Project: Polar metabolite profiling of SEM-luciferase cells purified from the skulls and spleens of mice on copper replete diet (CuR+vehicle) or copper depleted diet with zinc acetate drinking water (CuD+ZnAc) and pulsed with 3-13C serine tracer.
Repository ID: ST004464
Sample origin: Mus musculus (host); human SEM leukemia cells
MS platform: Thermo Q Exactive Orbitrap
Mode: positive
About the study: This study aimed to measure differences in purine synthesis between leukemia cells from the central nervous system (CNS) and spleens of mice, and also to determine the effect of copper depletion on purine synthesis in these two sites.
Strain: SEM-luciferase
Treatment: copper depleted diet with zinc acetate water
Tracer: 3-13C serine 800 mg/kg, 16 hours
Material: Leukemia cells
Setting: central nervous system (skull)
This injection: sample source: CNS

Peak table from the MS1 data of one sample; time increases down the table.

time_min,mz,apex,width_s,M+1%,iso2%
9.89,665.431,1.5e5,13,-,-
9.89,245.060,1.2e5,8,-,-
9.91,475.065,2.0e5,15,-,-
9.91,257.047,2.0e5,12,-,-
9.91,498.045,1.9e5,10,-,-
9.91,133.060,1.6e5,26,-,-
9.91,135.101,1.4e5,33,-,-
9.91,339.054,1.3e5,30,-,-
9.91,255.058,1.2e5,6,-,-
9.93,248.081,7.2e5,15,-,-
9.93,305.097,4.4e5,14,-,-
9.93,617.078,3.8e5,11,-,-
9.93,285.085,3.3e5,47,-,-
9.93,507.092,2.0e5,7,-,-
9.93,220.115,1.6e5,29,-,-
9.93,217.079,1.2e5,20,-,-
9.95,319.147,4.5e5,14,-,-
9.95,290.136,2.8e5,14,-,-
9.95,402.034,2.6e5,16,-,-
9.95,158.044,2.0e5,30,-,-
9.95,130.086,1.3e5,26,-,-
9.95,131.085,1.2e5,14,-,-
9.95,109.101,1.1e5,8,-,-
9.97,339.064,3.1e5,15,-,-
9.97,466.067,1.9e5,35,-,-
9.97,222.109,1.7e5,134,-,-
9.97,200.183,1.5e5,43,-,-
9.97,465.153,1.4e5,12,-,-
9.99,357.039,8.0e5,14,-,-
9.99,173.020,2.3e5,26,-,-
9.99,261.029,1.6e5,17,-,-
9.99,242.170,1.2e5,15,-,-
10.01,708.222,1.9e5,20,-,-
10.01,170.080,1.5e5,60,-,-
10.01,283.010,1.4e5,13,-,-
10.01,267.188,1.4e5,12,-,-
10.01,468.360,1.3e5,24,-,-
10.03,263.080,9.6e5,32,-,-
10.03,333.031,2.0e5,60,-,-
10.03,289.045,1.9e5,52,-,-
10.03,350.055,1.7e5,36,-,-
10.03,165.018,1.2e5,10,-,-
10.05,174.039,2.2e5,37,-,-
10.05,216.083,1.9e5,17,-,-
10.05,128.034,1.6e5,61,-,-
10.05,449.311,1.3e5,29,-,-
10.06,482.967,1.5e6,15,15,-
10.06,233.109,1.1e6,14,-,-
10.06,184.064,6.9e5,36,-,-
10.06,276.146,4.1e5,24,-,-
10.06,504.949,2.4e5,10,-,-
10.06,312.103,2.1e5,133,-,-
10.06,184.140,1.7e5,62,-,-
10.06,424.341,1.6e5,21,-,-
10.06,304.150,1.5e5,32,-,-
10.06,291.072,1.5e5,24,-,-
10.06,144.101,1.3e5,13,-,-
10.06,512.383,1.2e5,12,-,-
10.06,87.091,1.2e5,20,-,-
10.06,207.016,1.2e5,28,-,-
10.06,334.076,1.2e5,10,-,-
10.06,429.362,1.1e5,10,-,-
10.08,623.982,5.2e5,14,28,-
10.08,245.051,2.8e5,16,-,-
10.08,200.031,2.7e5,15,-,-
10.08,245.188,1.3e5,12,-,-
10.08,176.091,1.2e5,40,-,-
10.10,233.145,5.1e5,13,-,-
10.10,142.947,4.5e5,26,-,-
10.10,386.073,2.3e5,13,-,-
10.10,272.080,2.0e5,39,-,-
10.10,198.075,1.8e5,76,-,-
10.10,320.007,1.5e5,8,-,-
10.10,621.406,1.4e5,26,-,-
10.10,198.036,1.4e5,8,-,-
10.10,667.088,1.3e5,9,-,-
10.10,630.099,1.2e5,12,-,-
10.10,294.072,1.1e5,18,-,-
10.12,342.087,9.8e5,31,15,-
10.12,262.132,3.1e5,22,-,-
10.12,227.052,1.7e5,16,-,-
10.12,86.096,1.5e5,40,-,-
10.12,473.236,1.2e5,24,-,-
10.14,729.072,4.7e5,14,27,-
10.14,277.046,2.4e5,10,-,-
10.14,438.195,1.9e5,91,-,-
10.14,216.193,1.1e5,8,-,-
10.16,610.035,4.3e5,13,-,-
10.16,393.083,2.9e5,28,-,-
10.16,389.112,2.4e5,14,-,-
10.16,124.015,1.6e5,8,-,-
10.16,247.160,1.4e5,36,-,-
10.16,444.283,1.3e5,30,-,-
10.16,370.312,1.2e5,9,-,-
10.18,457.278,1.1e6,194,-,-
10.18,893.100,6.0e5,10,35,-
10.18,315.068,5.6e5,18,-,-
10.18,631.116,4.5e5,13,-,-
10.18,382.045,2.5e5,13,-,-
10.18,361.998,2.0e5,26,-,-
